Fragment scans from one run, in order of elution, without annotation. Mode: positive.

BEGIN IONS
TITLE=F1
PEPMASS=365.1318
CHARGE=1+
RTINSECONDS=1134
365.136 100
168.035 11
98.984 10
171.062 10
305.136 9
319.039 8
247.863 8
301.145 7
266.878 7
336.181 7
307.101 6
331.186 5
133.992 5
262.212 5
307.181 5
267.059 5
140.114 4
325.143 4
END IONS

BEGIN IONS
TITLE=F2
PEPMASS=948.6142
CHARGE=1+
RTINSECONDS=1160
948.625 100
920.632 1
472.835 1
944.335 1
133.065 1
END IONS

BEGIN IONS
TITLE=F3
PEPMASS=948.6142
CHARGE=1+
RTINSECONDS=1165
948.625 100
707.725 1
495.738 1
687.102 1
920.631 1
946.780 1
140.072 1
591.008 1
861.481 1
END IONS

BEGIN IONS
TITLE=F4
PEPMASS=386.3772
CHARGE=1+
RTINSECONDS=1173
386.381 100
75.026 42
120.085 6
104.053 4
76.025 4
137.095 4
122.063 4
89.059 4
133.085 3
74.096 3
368.376 3
107.967 3
94.041 2
341.136 2
116.088 2
255.085 2
144.980 2
260.050 2
END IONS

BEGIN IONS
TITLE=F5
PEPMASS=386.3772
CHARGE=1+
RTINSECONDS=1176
386.381 100
75.025 31
104.052 14
102.074 11
214.048 7
202.038 5
133.085 4
287.145 4
87.043 4
103.074 4
120.084 3
122.063 3
347.255 3
314.192 3
89.060 3
370.346 3
97.099 2
298.148 2
END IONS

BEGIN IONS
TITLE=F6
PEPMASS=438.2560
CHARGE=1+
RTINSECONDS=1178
303.193 100
304.196 30
438.262 20
279.007 6
233.068 6
286.143 4
283.174 4
191.178 3
251.134 2
151.057 2
267.132 2
END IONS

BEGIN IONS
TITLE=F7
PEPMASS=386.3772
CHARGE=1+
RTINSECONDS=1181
386.381 100
75.026 38
102.073 11
198.109 11
214.049 9
76.030 8
93.036 8
88.039 6
287.144 4
115.056 4
116.089 4
108.046 3
347.181 3
371.151 3
120.084 3
333.166 3
133.161 3
89.060 3
END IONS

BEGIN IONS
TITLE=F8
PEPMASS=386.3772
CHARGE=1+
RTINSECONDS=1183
386.381 100
75.026 49
214.048 18
102.074 10
104.052 9
110.007 6
306.042 6
347.180 5
221.186 5
120.084 5
76.031 4
125.055 3
261.110 3
158.996 3
94.035 3
120.043 3
88.058 3
147.119 3
END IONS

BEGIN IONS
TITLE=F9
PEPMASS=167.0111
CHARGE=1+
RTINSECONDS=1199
128.026 100
92.050 54
93.057 15
129.030 10
84.959 6
130.023 6
65.039 5
83.069 4
59.050 3
86.017 2
END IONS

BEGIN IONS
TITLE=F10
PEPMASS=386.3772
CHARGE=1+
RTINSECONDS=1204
386.381 100
75.026 36
102.073 7
120.082 5
104.052 4
347.184 3
295.022 3
72.081 3
344.124 3
88.056 3
123.118 3
104.070 2
89.060 2
275.859 2
121.082 2
77.005 2
142.085 2
344.150 2
END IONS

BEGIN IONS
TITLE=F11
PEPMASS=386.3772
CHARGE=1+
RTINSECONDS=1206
386.381 100
75.025 31
89.059 9
120.084 9
76.026 5
97.101 5
133.085 4
102.073 4
333.165 4
205.195 3
340.333 2
173.096 2
183.007 2
349.345 2
104.052 2
62.979 2
94.041 2
87.045 2
END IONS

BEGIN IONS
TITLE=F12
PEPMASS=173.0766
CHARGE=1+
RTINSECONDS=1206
173.079 100
90.978 96
130.077 75
72.046 51
85.077 36
92.901 31
149.024 29
72.988 25
111.980 17
146.060 11
133.032 4
59.066 2
END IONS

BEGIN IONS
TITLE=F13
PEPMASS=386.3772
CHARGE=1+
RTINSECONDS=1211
386.382 100
75.026 43
120.084 13
93.035 8
104.052 8
345.164 7
102.073 5
122.062 4
89.059 4
88.055 4
306.048 4
243.170 3
61.009 3
210.146 3
305.045 2
290.109 2
121.084 2
353.095 2
END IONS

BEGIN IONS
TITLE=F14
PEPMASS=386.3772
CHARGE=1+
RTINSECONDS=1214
386.381 100
75.026 48
120.084 6
102.073 5
122.064 5
107.969 4
342.325 3
73.045 3
349.347 3
91.074 3
77.023 3
80.945 2
134.088 2
123.065 2
203.141 2
368.374 2
192.944 2
223.056 2
END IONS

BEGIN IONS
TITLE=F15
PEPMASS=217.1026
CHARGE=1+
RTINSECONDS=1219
217.105 100
67.053 39
201.038 36
134.105 36
99.042 32
96.959 32
107.071 28
201.159 27
205.095 26
130.064 25
124.966 23
136.038 23
138.039 19
114.970 19
204.928 19
181.076 18
97.102 14
206.131 14
END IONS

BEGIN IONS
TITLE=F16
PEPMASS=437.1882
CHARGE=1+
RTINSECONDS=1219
164.035 100
136.039 44
237.086 32
437.194 18
265.082 12
209.092 9
74.059 7
121.102 5
272.104 4
255.317 4
358.155 4
165.039 4
238.088 3
267.116 3
210.098 3
84.043 3
219.078 3
357.147 3
END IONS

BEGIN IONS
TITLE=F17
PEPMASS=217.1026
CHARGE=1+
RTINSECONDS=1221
217.105 100
96.960 36
205.120 24
178.121 24
151.114 19
54.936 14
57.070 13
152.940 12
136.036 12
97.099 9
149.121 9
55.933 9
94.073 7
176.115 7
159.083 7
176.084 4
109.102 3
203.140 2
END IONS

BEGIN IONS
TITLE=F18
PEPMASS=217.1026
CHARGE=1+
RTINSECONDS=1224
217.104 100
136.037 37
107.085 22
119.083 21
161.084 21
96.961 19
97.990 19
203.145 17
56.964 17
62.980 17
205.123 16
178.061 15
189.115 15
180.008 13
111.078 13
95.086 11
141.074 11
137.988 10
END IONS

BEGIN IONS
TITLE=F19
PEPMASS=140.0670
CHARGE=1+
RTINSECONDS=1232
98.984 100
100.112 47
80.974 31
56.964 30
56.049 13
61.007 12
55.053 9
120.022 8
74.974 7
96.080 5
88.023 5
57.032 5
60.987 5
60.083 4
102.129 4
101.080 3
97.086 3
58.064 3
END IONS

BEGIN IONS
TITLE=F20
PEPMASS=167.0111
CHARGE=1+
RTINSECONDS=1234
128.026 100
92.050 44
65.038 17
130.023 16
93.057 8
129.029 8
98.985 7
84.959 3
58.064 3
123.088 3
121.083 2
END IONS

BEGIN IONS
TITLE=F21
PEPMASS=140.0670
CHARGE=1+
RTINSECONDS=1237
98.984 100
56.964 70
100.111 43
80.974 39
96.077 14
88.023 8
81.055 8
61.006 8
140.070 6
102.129 6
70.013 6
108.032 5
84.957 4
60.986 4
127.020 4
115.055 3
78.998 2
END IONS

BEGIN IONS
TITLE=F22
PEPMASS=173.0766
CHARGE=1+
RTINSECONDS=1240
92.049 100
105.068 66
133.062 51
155.115 42
107.046 34
136.020 29
119.086 24
142.087 19
57.070 16
72.043 11
79.000 10
92.080 3
END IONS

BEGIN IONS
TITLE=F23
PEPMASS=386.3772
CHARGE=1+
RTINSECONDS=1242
386.381 100
75.026 41
120.085 12
104.052 5
107.085 4
102.073 3
176.106 3
89.058 3
358.188 2
76.030 2
122.063 2
77.007 2
133.085 2
121.085 2
210.150 2
77.026 2
371.228 2
271.130 1
END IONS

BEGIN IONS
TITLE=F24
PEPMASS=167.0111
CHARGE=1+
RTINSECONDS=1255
128.026 100
92.049 34
130.025 11
93.057 10
65.039 8
129.029 7
84.959 6
END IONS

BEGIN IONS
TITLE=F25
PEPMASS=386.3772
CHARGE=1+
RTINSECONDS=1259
386.381 100
75.025 47
104.053 12
102.074 8
120.084 7
60.057 3
118.085 3
122.062 3
133.085 2
90.036 2
158.997 2
109.028 2
88.055 2
57.068 2
213.042 2
75.105 2
287.237 2
61.010 2
END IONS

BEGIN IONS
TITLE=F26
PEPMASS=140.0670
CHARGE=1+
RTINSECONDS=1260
98.985 100
80.973 41
100.112 35
56.964 24
96.077 12
79.017 12
83.084 7
58.063 6
75.093 5
96.056 4
88.020 4
60.987 3
72.081 3
127.019 3
70.013 3
107.072 2
61.009 2
69.001 2
END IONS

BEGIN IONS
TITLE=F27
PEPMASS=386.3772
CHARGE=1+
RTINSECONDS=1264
386.381 100
75.026 24
104.052 8
102.073 5
120.084 5
122.063 4
89.058 3
77.025 2
345.254 2
359.353 2
360.357 2
349.344 2
368.365 2
230.199 1
289.178 1
249.219 1
72.081 1
317.110 1
END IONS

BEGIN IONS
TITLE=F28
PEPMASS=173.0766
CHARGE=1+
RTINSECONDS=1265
149.022 100
87.043 63
106.086 54
135.054 37
67.053 35
53.939 32
162.078 30
54.946 28
130.080 23
136.020 20
END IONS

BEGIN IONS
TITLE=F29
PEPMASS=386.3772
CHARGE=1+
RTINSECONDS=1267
386.381 100
75.026 36
104.053 9
120.085 8
102.073 8
89.060 4
76.027 4
88.058 3
59.030 3
77.005 3
122.064 2
331.338 2
345.111 2
157.137 2
107.970 2
118.067 2
347.184 2
327.167 2
END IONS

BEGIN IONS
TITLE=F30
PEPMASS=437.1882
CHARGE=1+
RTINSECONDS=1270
437.192 100
203.179 12
189.165 8
118.085 7
241.121 6
83.084 5
323.252 5
119.083 5
223.206 5
338.004 4
357.150 4
285.132 4
231.177 4
172.115 4
90.976 4
210.181 4
358.075 4
342.178 4
END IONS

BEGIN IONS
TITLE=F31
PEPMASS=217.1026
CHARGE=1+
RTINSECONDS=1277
217.104 100
124.964 19
205.125 15
96.960 10
199.092 9
157.007 5
187.985 5
203.140 5
114.969 4
124.042 4
133.065 4
147.066 3
116.002 3
163.088 2
163.111 2
180.102 1
END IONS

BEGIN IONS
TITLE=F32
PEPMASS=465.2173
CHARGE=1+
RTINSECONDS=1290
178.051 100
136.039 32
251.104 22
209.092 16
237.086 15
233.094 13
261.089 13
179.053 12
279.098 12
160.039 10
262.088 7
234.096 6
137.042 4
215.086 4
107.966 3
386.184 3
220.077 3
268.162 3
END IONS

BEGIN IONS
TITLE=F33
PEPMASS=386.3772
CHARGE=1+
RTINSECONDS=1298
386.381 100
75.026 32
104.052 9
102.073 7
120.084 4
76.027 4
214.169 3
122.063 3
77.024 2
261.929 2
62.981 2
77.005 1
93.035 1
72.081 1
89.060 1
206.191 1
368.372 1
88.058 1
END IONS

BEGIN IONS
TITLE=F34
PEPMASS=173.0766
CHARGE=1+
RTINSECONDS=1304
132.906 100
87.043 72
133.079 25
114.063 24
62.006 23
118.061 22
85.027 22
94.041 22
148.114 20
121.037 15
159.079 14
81.001 3
END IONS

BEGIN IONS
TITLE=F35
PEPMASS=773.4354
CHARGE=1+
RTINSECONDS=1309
773.443 100
192.128 9
559.090 5
133.086 4
520.127 4
400.055 3
140.069 3
698.560 3
562.060 2
611.399 2
73.047 2
560.136 2
690.145 2
505.175 1
499.245 1
641.242 1
576.791 1
399.224 1
END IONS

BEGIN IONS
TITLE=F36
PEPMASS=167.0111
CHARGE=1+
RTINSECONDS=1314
128.026 100
92.050 37
93.057 10
130.023 9
65.039 7
129.029 4
70.064 4
END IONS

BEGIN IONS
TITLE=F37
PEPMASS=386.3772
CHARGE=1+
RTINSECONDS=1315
386.382 100
75.025 55
120.084 12
102.073 12
104.052 8
122.063 7
331.129 4
90.977 3
99.062 2
117.092 2
269.244 2
228.071 2
346.135 2
89.041 1
191.062 1
88.058 1
172.033 1
190.065 1
END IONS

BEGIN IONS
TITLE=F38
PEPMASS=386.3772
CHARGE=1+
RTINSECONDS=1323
386.381 100
75.026 35
102.073 7
104.053 7
120.085 4
76.028 2
77.021 2
340.339 2
78.006 2
113.079 2
83.048 2
310.344 2
123.941 1
70.064 1
177.112 1
99.061 1
62.990 1
368.367 1
END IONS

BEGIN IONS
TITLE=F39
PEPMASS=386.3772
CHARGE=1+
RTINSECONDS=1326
386.381 100
75.026 40
120.084 11
102.073 8
104.052 6
103.077 3
72.079 2
89.059 2
122.063 2
331.125 2
341.342 2
123.064 2
106.047 1
77.005 1
138.091 1
76.030 1
95.033 1
77.023 1
END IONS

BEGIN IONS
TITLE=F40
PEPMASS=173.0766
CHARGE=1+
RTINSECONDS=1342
51.940 100
148.113 68
129.071 26
98.975 23
135.082 23
90.904 14
160.158 5
END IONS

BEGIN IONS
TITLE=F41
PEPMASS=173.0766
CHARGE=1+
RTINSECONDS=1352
72.081 100
132.006 41
93.068 39
83.918 36
86.061 31
82.980 20
131.051 16
149.108 16
92.037 9
88.016 8
155.991 8
END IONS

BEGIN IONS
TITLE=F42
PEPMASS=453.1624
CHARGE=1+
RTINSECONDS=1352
453.164 100
134.059 46
107.967 40
187.150 38
371.163 37
413.264 37
279.117 35
126.136 27
414.480 24
205.195 24
74.069 23
270.208 19
155.012 17
87.094 17
131.084 15
402.451 15
62.982 13
385.177 13
END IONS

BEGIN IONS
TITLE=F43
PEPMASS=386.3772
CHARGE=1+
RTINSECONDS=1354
386.381 100
75.026 28
120.084 8
104.052 5
102.073 4
76.026 3
122.063 3
93.037 2
61.010 2
89.060 2
333.170 1
122.081 1
90.979 1
88.058 1
77.020 1
108.046 1
313.176 1
358.345 1
END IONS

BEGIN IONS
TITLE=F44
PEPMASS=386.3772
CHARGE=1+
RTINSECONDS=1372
386.381 100
75.026 38
102.074 7
120.084 6
104.054 4
88.056 3
76.025 2
72.082 2
200.071 1
69.069 1
133.087 1
99.060 1
61.010 1
90.038 1
81.070 1
294.191 1
348.182 1
282.331 1
END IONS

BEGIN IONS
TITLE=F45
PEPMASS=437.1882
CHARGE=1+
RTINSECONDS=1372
437.193 100
357.145 15
381.098 4
268.099 3
97.027 3
81.032 3
172.115 3
203.180 3
145.067 3
126.894 3
59.051 2
181.090 2
314.995 2
126.054 2
191.105 2
383.241 2
164.072 2
269.221 1
END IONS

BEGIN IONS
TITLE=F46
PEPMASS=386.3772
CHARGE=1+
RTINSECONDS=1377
386.381 100
75.026 38
102.073 8
120.084 6
122.063 4
104.053 4
77.005 3
76.025 2
340.337 2
342.320 1
61.011 1
94.037 1
116.089 1
358.348 1
72.081 1
370.365 1
360.329 1
349.344 1
END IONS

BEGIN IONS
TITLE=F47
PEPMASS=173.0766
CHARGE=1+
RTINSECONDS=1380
105.070 100
117.073 47
85.077 29
100.081 15
153.895 15
END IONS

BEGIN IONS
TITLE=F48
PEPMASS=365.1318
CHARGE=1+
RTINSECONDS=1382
365.136 100
327.098 33
243.095 20
163.077 18
156.085 14
124.082 10
71.086 10
142.155 10
155.047 9
127.016 8
321.191 8
166.092 7
69.067 6
271.058 6
87.062 5
307.095 5
327.164 5
156.175 5
END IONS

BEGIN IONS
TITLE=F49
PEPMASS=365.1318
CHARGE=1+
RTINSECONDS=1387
365.135 100
325.173 15
249.074 12
113.017 10
324.322 9
328.080 9
204.057 9
144.928 9
309.128 8
244.103 7
105.033 7
81.070 6
177.126 5
150.068 5
219.170 4
243.103 4
116.069 4
244.044 4
END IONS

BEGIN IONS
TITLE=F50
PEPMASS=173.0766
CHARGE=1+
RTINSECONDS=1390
102.090 100
161.069 35
127.088 33
131.020 20
173.078 17
END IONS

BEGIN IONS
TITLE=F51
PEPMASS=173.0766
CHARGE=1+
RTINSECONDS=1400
105.070 100
59.059 88
86.062 57
144.095 49
160.088 40
131.090 31
92.965 26
113.963 16
159.123 3
END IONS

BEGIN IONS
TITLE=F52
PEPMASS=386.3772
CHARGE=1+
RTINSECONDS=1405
386.381 100
75.026 32
104.053 6
102.073 6
120.084 6
76.026 3
77.005 2
122.064 2
105.057 2
116.088 1
93.037 1
121.087 1
72.081 1
104.071 1
342.319 1
83.086 1
77.022 1
113.078 1
END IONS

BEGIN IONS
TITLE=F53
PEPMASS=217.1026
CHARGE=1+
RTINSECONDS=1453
217.105 100
131.087 17
118.066 12
204.927 12
205.120 12
176.142 11
71.085 10
94.965 9
135.081 8
109.099 8
96.959 8
177.162 7
84.046 7
203.143 7
150.064 6
95.086 6
204.092 5
179.128 5
END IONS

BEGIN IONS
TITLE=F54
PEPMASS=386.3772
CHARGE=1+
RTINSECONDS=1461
386.382 100
75.026 33
102.073 6
104.053 5
120.084 5
76.027 2
77.023 2
116.088 1
72.081 1
77.006 1
121.083 1
88.058 1
93.036 1
132.083 1
370.346 1
122.063 1
61.010 1
END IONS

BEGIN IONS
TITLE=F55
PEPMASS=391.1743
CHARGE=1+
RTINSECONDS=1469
391.179 100
137.135 20
149.021 12
254.257 10
319.152 10
90.976 10
315.142 8
131.084 8
178.091 8
350.347 7
377.227 7
138.092 6
155.046 6
304.080 5
247.090 5
376.256 5
311.124 5
375.230 4
END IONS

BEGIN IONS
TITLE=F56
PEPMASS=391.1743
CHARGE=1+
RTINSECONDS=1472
391.178 100
99.045 10
89.061 7
306.139 7
353.206 7
349.248 6
109.100 6
184.976 4
207.064 4
156.044 3
348.253 3
71.086 3
187.150 3
311.020 3
311.156 3
177.066 3
95.083 3
225.093 2
END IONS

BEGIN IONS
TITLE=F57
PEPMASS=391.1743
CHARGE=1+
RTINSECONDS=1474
391.179 100
153.092 11
310.145 9
209.151 8
223.134 8
298.262 7
265.176 7
236.123 6
351.143 5
84.082 5
239.086 4
198.993 4
374.164 4
353.135 4
217.047 4
223.206 4
311.125 4
133.085 4
END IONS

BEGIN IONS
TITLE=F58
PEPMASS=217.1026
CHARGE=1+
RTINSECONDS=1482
217.105 100
55.934 14
69.069 11
122.971 9
55.018 9
189.126 7
190.112 7
205.125 6
190.137 6
171.101 5
135.082 5
96.965 4
203.144 3
184.122 3
135.927 2
177.102 2
162.125 2
199.149 2
END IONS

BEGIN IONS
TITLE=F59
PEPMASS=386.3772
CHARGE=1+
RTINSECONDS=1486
386.382 100
75.026 28
120.084 8
102.073 6
104.053 5
76.028 2
77.005 2
88.058 1
93.036 1
90.036 1
72.081 1
368.370 1
122.064 1
121.089 1
116.089 1
61.011 1
END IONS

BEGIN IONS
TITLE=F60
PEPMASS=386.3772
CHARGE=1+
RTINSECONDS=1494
386.382 100
75.026 36
104.052 7
120.084 6
102.073 6
76.026 2
122.063 2
116.089 1
77.023 1
88.059 1
368.372 1
93.036 1
61.010 1
72.080 1
END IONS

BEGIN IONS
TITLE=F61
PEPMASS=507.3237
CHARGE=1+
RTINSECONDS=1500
507.330 100
265.047 3
243.160 3
146.023 2
140.065 2
441.349 2
467.207 2
130.968 1
339.244 1
164.036 1
371.164 1
90.976 1
219.078 1
239.123 1
133.077 1
210.111 1
375.005 1
471.190 1
END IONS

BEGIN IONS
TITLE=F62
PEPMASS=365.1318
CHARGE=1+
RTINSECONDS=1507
365.136 100
155.086 55
324.328 40
100.113 15
203.056 7
109.077 7
149.138 7
244.103 6
209.117 6
184.169 5
204.052 5
114.090 4
161.100 4
363.044 3
243.089 3
336.334 3
262.095 3
308.290 3
END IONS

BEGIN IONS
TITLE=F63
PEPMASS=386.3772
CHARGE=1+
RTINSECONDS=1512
386.382 100
75.026 35
102.073 8
104.053 6
120.084 4
77.023 2
122.063 2
76.027 2
72.081 2
61.011 1
77.005 1
88.058 1
368.372 1
93.036 1
105.053 1
END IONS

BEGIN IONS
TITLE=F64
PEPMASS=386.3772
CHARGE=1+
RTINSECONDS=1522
386.383 100
75.026 33
104.053 6
120.084 5
102.073 5
76.028 2
122.063 1
88.057 1
61.010 1
93.038 1
116.088 1
77.023 1
72.081 1
77.005 1
END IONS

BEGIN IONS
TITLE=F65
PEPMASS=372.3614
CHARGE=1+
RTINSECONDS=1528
372.366 100
75.026 99
88.058 28
106.068 27
354.357 15
76.026 10
283.261 10
255.230 9
90.037 8
58.064 7
243.213 6
333.162 6
93.035 5
107.067 5
102.074 5
344.336 5
299.330 4
247.180 4
END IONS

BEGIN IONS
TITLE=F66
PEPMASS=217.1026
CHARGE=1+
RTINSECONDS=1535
217.105 100
205.126 21
149.095 15
188.082 10
123.046 7
179.106 6
204.932 6
188.120 5
165.131 5
202.106 5
114.969 5
93.068 5
190.087 4
177.125 3
128.073 3
161.134 3
121.101 2
55.935 1
END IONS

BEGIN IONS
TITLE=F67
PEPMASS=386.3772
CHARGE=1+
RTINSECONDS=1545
386.382 100
75.026 32
102.074 6
120.084 5
104.052 5
76.026 2
122.063 1
88.058 1
72.081 1
121.085 1
77.023 1
93.036 1
77.005 1
368.371 1
END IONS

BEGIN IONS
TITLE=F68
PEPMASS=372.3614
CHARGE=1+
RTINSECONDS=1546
75.026 100
372.366 78
88.058 23
90.036 19
74.043 9
106.068 8
283.263 6
89.058 6
95.084 5
77.023 5
76.023 4
99.062 4
333.165 4
108.046 4
102.073 3
248.101 3
81.072 3
108.079 3
END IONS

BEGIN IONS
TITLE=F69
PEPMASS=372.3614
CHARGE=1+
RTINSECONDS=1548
75.026 100
372.366 81
88.057 16
90.037 16
106.069 14
76.026 8
333.165 6
108.047 5
195.039 5
354.358 5
89.061 5
77.005 4
77.023 4
93.039 4
102.074 3
283.268 3
335.332 3
334.206 3
END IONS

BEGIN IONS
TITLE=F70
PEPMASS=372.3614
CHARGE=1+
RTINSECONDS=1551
75.026 100
372.366 83
106.068 29
88.058 21
90.038 10
108.047 7
76.027 7
102.073 7
74.042 6
354.357 5
93.035 4
115.059 4
298.349 4
92.053 3
77.023 3
291.194 3
355.359 3
358.064 3
END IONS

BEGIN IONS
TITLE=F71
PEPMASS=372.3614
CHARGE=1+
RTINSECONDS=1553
75.026 100
372.364 94
106.069 30
88.058 27
354.355 14
76.025 10
90.038 10
93.037 7
61.009 5
255.234 5
77.026 4
108.049 4
90.055 4
58.065 4
90.975 3
173.974 3
91.038 3
107.070 3
END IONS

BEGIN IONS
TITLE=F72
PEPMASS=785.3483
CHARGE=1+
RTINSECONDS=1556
785.356 100
697.302 4
770.556 3
346.875 2
708.489 2
698.303 1
226.950 1
92.981 1
743.586 1
232.978 1
243.937 1
114.053 1
471.099 1
191.181 1
147.098 1
513.275 1
154.088 1
429.082 1
END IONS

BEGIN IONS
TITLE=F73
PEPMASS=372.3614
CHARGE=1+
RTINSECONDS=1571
75.026 100
372.365 90
106.068 26
90.037 22
88.058 20
354.353 12
74.042 7
102.073 7
89.056 5
290.155 5
108.065 4
77.023 3
99.063 3
85.101 3
76.027 3
255.157 3
266.997 2
255.230 2
END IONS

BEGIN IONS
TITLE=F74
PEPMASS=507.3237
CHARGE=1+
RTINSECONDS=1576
507.330 100
112.049 2
174.067 2
433.160 1
315.192 1
469.203 1
375.010 1
206.131 1
492.318 1
443.196 1
502.327 1
184.107 1
127.085 1
224.970 1
265.108 1
466.108 1
199.096 1
111.041 1
END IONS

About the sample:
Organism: Streptomyces sp.
Material: culture broth
Medium: GYM
Strain: CBMAI 2043
Dataset: Endophytic Streptomyces sp. CBMAI 2043
Accession: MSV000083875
